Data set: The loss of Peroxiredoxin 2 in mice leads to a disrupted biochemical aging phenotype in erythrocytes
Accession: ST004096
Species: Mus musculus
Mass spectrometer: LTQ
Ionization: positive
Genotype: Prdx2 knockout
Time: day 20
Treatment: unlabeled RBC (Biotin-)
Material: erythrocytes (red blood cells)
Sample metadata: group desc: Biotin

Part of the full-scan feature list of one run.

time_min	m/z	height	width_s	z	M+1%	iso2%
5.24	660.3	9.9e4	2	1	38	-
5.26	546.2	1.2e5	2	1	43	-
5.26	774.4	1.2e5	2	1	55	-
5.27	272.0	1.0e5	3	-	-	-
5.27	436.0	3.5e5	3	-	-	-
5.27	441.3	3.5e5	5	1	32	10
5.27	322.4	3.1e5	2	-	-	-
5.27	435.0	2.1e5	3	-	-	-
5.27	329.2	1.7e5	2	-	-	-
5.27	372.2	1.5e5	3	-	-	-
5.27	746.6	1.3e5	3	-	-	-
5.27	747.7	1.1e5	2	1	45	-
5.27	858.3	7.7e4	4	-	-	-
5.28	329.9	9.0e5	2	1	19	5
5.28	859.0	4.2e5	4	1	53	21
5.28	853.4	2.3e5	3	1	82	21
5.28	313.1	1.9e5	2	1	32	-
5.28	335.2	1.7e5	2	1	34	-
5.28	752.9	1.4e5	3	1	45	27
5.28	434.3	1.2e5	6	-	-	-
5.29	419.0	1.1e6	5	1	32	-
5.29	477.9	1.9e5	5	-	-	-
5.29	852.7	1.2e5	4	-	-	-
5.29	290.1	1.2e5	2	-	-	-
5.29	752.5	8.3e4	2	-	-	-
5.29	279.1	9.6e5	2	1	20	-
5.29	301.2	1.8e5	2	-	-	-
5.29	718.7	1.7e5	2	1	42	13
5.29	295.4	1.5e5	1	-	-	-
5.29	338.0	1.5e5	1	1	31	-
5.29	713.4	1.1e5	1	1	34	-
5.30	450.1	8.3e4	8	-	-	-
5.30	387.2	8.1e4	3	-	-	-
5.31	305.9	2.0e5	2	-	-	-
5.31	832.3	1.2e5	13	-	-	-
5.31	256.4	7.1e4	2	-	-	-
5.31	274.0	8.9e5	2	1	17	-
5.31	257.1	3.8e5	2	1	16	-
5.31	311.3	2.0e5	2	1	34	-
5.31	386.1	1.6e5	2	-	-	-
5.31	399.2	1.5e5	2	-	-	-
5.31	306.0	1.3e5	4	-	-	-
5.31	305.2	7.6e4	2	-	-	-
5.32	273.3	1.1e5	4	-	-	-
5.35	400.2	6.0e5	2	-	-	-
5.35	376.1	1.4e5	2	-	-	-
5.35	405.3	1.4e5	2	1	38	-
5.35	292.1	1.1e5	3	-	-	-
5.35	381.3	8.0e4	6	-	-	-
5.35	290.1	2.1e5	2	1	26	-
5.35	130.2	8.9e4	27	-	-	-
5.35	410.3	8.3e4	2	-	-	-
5.36	401.3	3.0e5	4	1	29	22
5.37	396.2	1.1e6	3	1	31	8
5.37	550.7	2.3e5	2	-	-	-
5.37	344.1	1.6e5	2	-	-	-
5.37	742.4	1.5e5	7	1	53	-
5.37	790.5	1.2e5	6	-	-	-
5.37	438.1	7.1e4	3	1	44	-
5.37	380.1	1.9e5	2	-	-	-
5.37	288.1	1.7e5	2	1	32	-
5.37	302.1	1.3e5	2	-	-	-
5.37	500.1	1.1e5	2	1	23	-
5.37	385.3	7.2e4	4	-	-	-
5.38	520.1	6.2e5	2	1	27	11
5.38	304.1	2.4e5	2	1	30	-
5.38	394.5	1.0e5	13	-	-	-
5.38	287.2	7.6e4	3	-	-	-
5.38	458.2	7.0e4	2	-	-	-
5.39	300.2	7.0e4	8	-	-	-
5.39	768.4	3.1e5	6	1	53	17
5.39	414.2	1.0e5	2	-	-	-
5.39	814.5	8.7e4	2	-	-	-
5.40	214.3	2.4e5	2	-	-	-
5.40	348.1	1.1e5	2	1	33	-
5.40	720.5	7.0e4	7	-	-	-
5.41	352.1	8.7e4	2	-	-	-
5.41	472.1	6.2e5	2	1	36	8
5.41	477.4	1.6e5	2	-	-	-
5.41	488.2	7.1e4	3	-	-	-
5.42	400.1	2.3e5	2	-	-	-
5.42	380.1	2.1e5	2	-	-	-
5.42	534.2	7.4e4	2	1	36	25
5.43	526.2	1.2e6	2	1	34	-
5.43	548.3	1.9e5	2	1	36	-
5.43	568.4	1.2e5	2	1	42	23
5.43	772.5	1.1e5	6	1	46	-
5.43	444.2	1.1e5	2	-	-	-
5.43	544.2	5.4e5	2	1	32	-
5.43	470.2	3.7e5	2	1	28	-
5.43	566.3	1.2e5	1	1	32	-
5.44	502.2	2.7e6	2	1	27	-
5.44	524.3	3.4e5	2	1	55	-
5.44	811.5	1.7e5	11	-	-	-
5.44	450.1	9.7e4	3	-	-	-
5.44	460.2	9.1e4	2	1	49	-
5.44	438.3	8.3e4	2	-	-	-
5.44	520.3	9.8e5	2	1	28	6
5.44	542.3	2.2e5	2	-	-	-
5.44	456.2	1.0e5	2	1	31	-
5.44	854.5	7.3e4	2	1	42	30
5.45	426.1	4.5e5	3	1	34	-
5.45	478.1	2.3e5	2	1	26	19
5.45	766.4	1.0e5	2	1	45	-
5.45	365.5	8.0e4	2	-	-	-
5.46	678.4	2.0e5	2	1	46	-
5.46	812.5	1.9e5	11	1	63	-
5.46	400.1	1.6e5	2	-	-	-
5.46	722.5	1.1e5	2	1	58	-
5.46	379.3	8.1e4	3	-	-	-
5.46	411.2	7.5e4	15	-	-	-
5.46	435.4	7.3e4	7	-	-	-
5.46	414.2	1.4e6	2	1	26	5
5.46	458.2	9.1e5	2	1	28	-
5.46	528.1	4.6e5	2	1	31	18
5.46	546.3	3.6e5	2	1	31	-
5.46	634.4	3.2e5	2	1	30	-
5.46	590.3	3.0e5	2	1	45	13
5.46	551.4	1.4e5	2	1	37	25
5.46	318.1	1.3e5	3	-	-	-
5.46	323.4	1.2e5	2	-	-	-
5.46	639.5	7.1e4	2	1	37	-
5.47	419.3	4.2e5	3	-	-	-
5.47	463.4	2.7e5	2	1	33	10
5.47	507.4	1.8e5	1	1	37	22
5.47	382.1	1.4e5	1	-	-	-
5.47	431.3	7.1e4	3	-	-	-
5.48	329.2	2.5e5	2	-	-	-
5.48	370.2	1.9e5	1	1	31	-
5.48	307.0	1.2e6	2	1	20	4
5.48	470.1	7.9e5	2	1	27	-
5.48	323.6	4.1e5	2	-	-	-
5.48	365.9	3.1e5	2	-	-	-
5.48	365.3	9.4e4	2	-	-	-
5.48	475.4	7.4e4	2	-	-	-
5.49	504.2	1.6e5	2	1	37	-
5.50	828.5	1.6e5	2	1	68	-
5.50	302.1	1.3e5	2	-	-	-
5.50	303.2	7.4e4	2	-	-	-
5.50	450.1	7.3e4	4	1	33	-
5.51	518.3	2.5e5	2	-	-	-
5.52	428.1	1.1e6	2	1	29	6
5.52	496.3	7.3e5	2	1	28	-
5.52	362.1	4.1e5	3	1	24	-
5.52	454.1	3.3e5	2	1	28	-
5.52	794.5	3.2e5	6	1	43	18
5.52	420.2	2.3e5	2	1	34	-
5.52	425.4	1.8e5	2	-	-	-
5.52	433.4	1.7e5	3	-	-	-
5.52	472.2	1.2e5	2	1	31	-
5.52	516.3	7.6e4	2	-	-	-
5.52	477.5	7.4e4	4	-	-	-
5.54	522.3	4.5e5	2	1	25	7
5.54	367.3	1.3e5	4	-	-	-
5.54	361.4	1.2e5	3	-	-	-
5.54	345.2	9.9e4	3	-	-	-
5.54	530.2	9.4e5	2	1	33	5
5.54	816.5	9.1e5	2	1	50	12
5.54	544.3	5.8e5	2	1	34	-
5.54	480.1	5.2e5	2	1	25	7
5.54	815.5	2.3e5	8	-	-	-
5.54	552.3	1.7e5	2	1	31	-
5.54	332.2	1.1e5	2	-	-	-
5.54	790.5	1.1e5	2	1	56	-
5.54	648.4	9.5e4	2	1	24	-
5.54	441.5	8.2e4	2	-	-	-
5.54	594.3	7.6e4	2	1	25	-
5.54	331.4	7.4e4	2	-	-	-
5.54	806.2	7.0e4	2	-	-	-
5.55	518.3	1.3e6	2	1	28	6
5.55	832.5	5.7e5	2	1	63	-
5.55	856.5	4.2e5	2	1	67	22
5.55	834.5	4.1e5	6	1	53	-
5.55	464.1	4.0e5	3	1	33	20
5.55	766.5	3.2e5	2	1	52	-
5.55	756.5	3.0e5	2	1	46	18
5.55	768.5	2.9e5	2	1	48	22
5.55	837.6	2.2e5	2	1	54	17
5.55	810.5	1.7e5	7	-	-	-
5.55	753.5	1.6e5	2	1	48	-
5.55	469.4	1.3e5	2	1	36	-
5.55	681.9	1.0e5	2	1	45	20
5.55	782.5	8.1e4	2	1	43	-
5.55	243.3	7.2e4	2	-	-	-
5.56	496.4	1.3e6	2	1	29	7
5.56	356.2	1.5e5	3	1	27	-
5.56	340.2	1.4e5	1	-	-	-
5.56	380.2	9.1e4	1	1	33	-
5.56	336.2	8.0e4	2	-	-	-
5.56	341.3	7.4e4	1	-	-	-
5.57	454.1	1.5e5	3	-	-	-
5.57	292.2	7.6e4	2	-	-	-
5.57	486.2	7.5e4	2	-	-	-
5.57	442.1	3.5e6	2	1	25	5
5.57	447.4	4.3e5	2	1	24	9
5.57	484.0	1.3e5	2	-	-	-
5.58	522.4	2.3e5	2	1	31	-
5.58	270.4	8.2e4	2	-	-	-
5.59	744.5	1.1e5	5	1	53	-
5.59	346.1	8.9e4	3	1	33	24
5.59	734.5	2.3e5	4	1	49	13
5.60	650.4	1.5e5	2	1	43	14
5.61	731.4	2.8e5	4	1	41	25
5.62	723.5	1.0e5	3	1	37	-
5.63	404.1	1.2e5	2	1	25	-
5.63	456.2	1.9e7	2	1	25	5
5.63	898.5	5.4e5	1	-	-	-
5.63	439.2	5.2e5	2	1	29	8
5.63	497.9	4.4e5	2	1	30	12
5.63	896.8	1.9e5	2	-	-	-
5.64	461.3	2.5e6	2	1	27	5
5.64	893.0	7.2e4	3	-	-	-
5.65	394.5	1.1e5	6	-	-	-
5.66	752.6	1.4e5	2	-	-	-
5.66	330.1	1.1e5	2	1	26	-
5.69	760.5	2.0e6	7	1	44	-
5.69	782.5	4.1e5	7	1	55	18
5.69	781.6	1.4e5	4	-	-	-
5.70	101.2	8.0e4	46	-	-	-
5.71	470.2	1.5e6	2	1	29	5
5.71	475.4	1.8e5	2	1	28	-
5.72	762.5	2.6e5	6	-	-	-
5.74	524.4	4.2e5	2	1	31	8
5.74	548.1	2.2e5	2	1	35	8
5.74	546.3	9.3e4	2	-	-	-
5.74	547.5	8.7e4	2	-	-	-
5.74	563.4	8.2e4	2	1	40	20
5.74	757.4	7.4e4	4	1	53	-
5.77	440.0	2.1e5	2	1	29	10
5.78	839.6	9.8e4	4	1	47	27
5.79	370.1	1.9e5	2	-	-	-
5.79	809.9	1.3e5	2	-	-	-
5.80	484.2	1.8e6	2	1	30	7
5.80	489.4	2.0e5	2	1	32	-
5.81	869.1	8.7e4	5	1	32	24
5.81	868.4	7.6e4	7	-	-	-
5.82	181.0	7.8e4	14	-	-	-
5.83	810.5	1.9e6	6	1	47	15
5.83	369.5	7.7e4	3	-	-	-
5.84	370.1	4.0e5	2	1	24	7
5.85	374.0	7.5e4	2	-	-	-
5.87	832.5	9.9e5	2	1	49	16
5.87	786.0	8.5e4	2	-	-	-
5.87	161.0	7.2e4	45	-	-	-
5.89	405.8	7.5e4	3	-	-	-
5.90	797.1	3.2e6	2	-	-	-
5.90	803.0	1.2e6	2	1	45	13
5.90	413.3	5.0e5	2	1	25	8
5.90	498.2	3.9e5	3	1	29	7
5.90	799.6	2.3e5	2	1	44	-
5.90	405.3	8.5e4	3	-	-	-
5.90	830.9	8.2e4	2	-	-	-
5.90	491.6	7.8e4	3	1	21	-
5.90	391.1	3.9e6	2	1	26	5
5.90	797.8	1.5e6	3	-	-	-
5.90	449.9	7.8e5	2	1	27	5
5.90	406.4	2.3e5	3	-	-	-
5.90	449.3	1.2e5	3	-	-	-
5.90	422.1	9.7e4	3	1	30	16
5.90	825.5	8.0e4	3	1	48	-
5.91	407.7	3.6e5	3	1	27	-
5.91	406.8	1.7e5	3	-	-	-
5.91	795.6	8.9e4	3	-	-	-
5.91	782.8	8.7e4	2	-	-	-
5.92	388.0	2.5e5	2	1	25	-
5.92	784.5	2.4e5	5	-	-	-
5.93	394.4	9.8e4	4	-	-	-
5.95	762.5	1.2e6	7	-	-	-
5.95	764.5	1.6e5	6	1	21	-
5.96	836.5	9.9e4	7	1	52	-
5.97	384.2	1.1e5	3	-	-	-
5.98	338.5	8.9e4	1	1	33	-
5.99	453.9	7.2e5	5	1	30	6
5.99	453.3	1.8e5	2	-	-	-
5.99	827.9	8.2e4	5	-	-	-
5.99	411.5	3.8e6	4	-	-	-
5.99	763.5	5.3e5	7	-	-	-
5.99	409.8	4.8e5	2	-	-	-
5.99	801.9	2.6e5	3	-	-	-
5.99	826.5	2.1e5	3	1	56	-
6.00	804.9	3.6e7	2	-	-	-
6.00	811.0	5.4e6	3	1	48	15
6.00	412.8	6.0e5	4	1	14	3
6.00	808.7	5.7e5	3	-	-	-
6.00	759.5	1.1e5	3	-	-	-
6.00	799.0	1.0e5	3	-	-	-
6.00	495.3	8.5e4	2	-	-	-
6.00	426.2	7.2e4	4	-	-	-
6.01	805.2	3.6e7	4	-	-	-
6.01	395.1	2.6e7	3	1	23	4
6.01	807.0	8.9e6	4	-	-	-
6.01	409.3	4.3e5	5	-	-	-
6.01	800.9	8.7e4	5	-	-	-
6.01	730.4	7.8e4	3	-	-	-
6.01	495.8	7.5e4	5	-	-	-
6.01	786.5	3.5e6	4	1	47	-
6.02	810.1	1.2e6	3	-	-	-
6.02	408.5	2.4e5	4	-	-	-
6.03	417.4	6.3e5	4	1	31	-
6.05	809.5	1.3e5	4	-	-	-
6.05	161.0	1.1e5	12	-	-	-
6.07	359.3	1.4e5	16	-	-	-
6.10	409.1	5.9e5	2	1	42	-
6.10	204.2	1.6e5	3	-	-	-
6.10	818.7	9.9e4	2	-	-	-
6.10	819.6	9.5e4	3	-	-	-
6.10	820.6	9.3e4	4	-	-	-
6.11	206.8	1.1e5	2	-	-	-
6.11	200.2	8.2e4	4	-	-	-
6.13	788.5	7.0e5	8	1	50	13
6.13	172.9	6.2e5	14	-	-	-
6.13	204.7	3.4e5	14	-	-	-
6.13	177.0	2.5e5	14	-	-	-
6.13	326.6	7.0e4	9	-	-	-
6.14	526.2	8.4e4	4	1	47	-
6.15	206.0	8.9e4	8	-	-	-
6.16	483.9	2.6e5	3	1	21	-
6.16	176.1	9.0e4	14	-	-	-
6.17	746.3	1.1e5	5	-	-	-
6.18	418.4	9.2e4	4	-	-	-
6.18	208.0	9.1e4	4	-	-	-
6.18	148.9	4.4e5	9	-	-	-
6.19	208.7	1.8e5	13	-	-	-
6.19	407.5	1.1e5	4	-	-	-
6.19	302.6	8.1e4	8	-	-	-
6.20	194.8	2.4e5	9	-	-	-
6.20	355.2	1.9e5	16	-	-	-
6.20	401.4	1.3e5	3	1	39	19
6.20	174.2	1.1e5	10	-	-	-
6.20	338.3	9.2e4	2	1	33	-
6.21	180.8	9.5e5	9	-	-	-
6.21	198.8	2.9e5	17	-	-	-
6.21	835.0	9.1e4	4	1	55	24
6.22	206.7	2.0e5	13	-	-	-
6.22	828.7	1.6e5	7	-	-	-
6.22	666.3	1.4e5	2	1	40	18
6.22	186.9	1.2e5	8	-	-	-
6.22	307.0	9.7e4	11	-	-	-
6.22	413.1	9.2e4	3	-	-	-
6.22	834.4	8.7e4	4	-	-	-
6.22	440.1	7.1e4	4	-	-	-
6.22	391.1	2.1e5	13	1	35	17
6.22	666.2	9.6e4	4	1	61	27
6.22	155.0	8.3e4	8	-	-	-
6.23	354.2	9.3e5	16	-	-	-
6.23	423.0	6.8e5	4	1	31	7
6.23	422.4	1.4e5	4	-	-	-
6.23	830.7	1.1e5	6	-	-	-
6.23	833.4	1.1e5	5	-	-	-
6.23	433.4	1.0e5	4	-	-	-
6.24	102.2	3.0e5	21	-	-	-
6.24	857.4	2.6e5	2	1	61	-
6.24	441.3	1.0e5	6	-	-	-
6.24	832.2	8.9e4	7	-	-	-
6.24	439.3	7.8e4	4	-	-	-
6.25	419.0	2.1e6	4	1	26	6
6.25	856.7	1.1e5	5	-	-	-
6.25	853.0	8.0e5	2	-	-	-
6.25	829.7	3.0e5	6	1	47	-
6.25	200.9	1.2e5	18	-	-	-
6.26	610.2	2.0e5	5	1	38	-
6.26	477.9	8.2e4	4	-	-	-
6.27	853.6	3.7e5	4	1	80	-
6.27	174.9	3.6e5	14	-	-	-
6.27	636.2	2.5e5	3	1	49	-
6.28	164.9	4.1e5	5	-	-	-
6.28	180.2	2.1e5	5	-	-	-
6.28	434.1	1.5e5	2	-	-	-
6.28	167.0	1.4e5	37	-	-	-
6.28	101.2	1.0e5	15	-	-	-
6.28	196.9	2.0e5	19	-	-	-
6.28	166.1	9.6e4	33	-	-	-
6.30	174.1	9.3e4	5	-	-	-
6.31	246.0	2.6e5	3	1	17	-
6.31	229.1	1.2e5	4	1	25	-
6.32	203.0	7.7e4	24	-	-	-
6.32	172.1	8.0e4	4	-	-	-
6.34	354.2	4.1e5	3	1	23	-
6.34	336.8	2.1e5	3	1	21	-
6.34	202.1	7.8e4	18	-	-	-
6.36	185.1	7.8e4	23	-	-	-
6.38	411.7	9.3e4	5	-	-	-
6.38	168.1	8.7e4	29	-	-	-
6.38	324.3	2.2e5	13	-	-	-
6.38	198.1	1.6e5	18	-	-	-
6.38	163.1	7.5e4	29	-	-	-
6.39	195.8	8.3e5	15	-	-	-
6.40	164.0	1.8e5	20	-	-	-
6.40	150.2	9.7e4	19	-	-	-
6.41	151.1	2.3e5	20	-	-	-
6.41	152.1	1.0e5	27	-	-	-
6.41	186.1	7.9e4	30	-	-	-
6.42	135.2	1.6e5	18	-	-	-
6.42	169.1	1.1e5	45	-	-	-
6.42	147.1	7.1e4	26	-	-	-
6.44	182.0	1.1e5	30	-	-	-
6.48	193.9	6.9e4	20	-	-	-
6.54	209.8	1.2e5	23	-	-	-
6.59	195.2	8.4e4	5	-	-	-
7.17	148.1	1.1e5	2	-	-	-
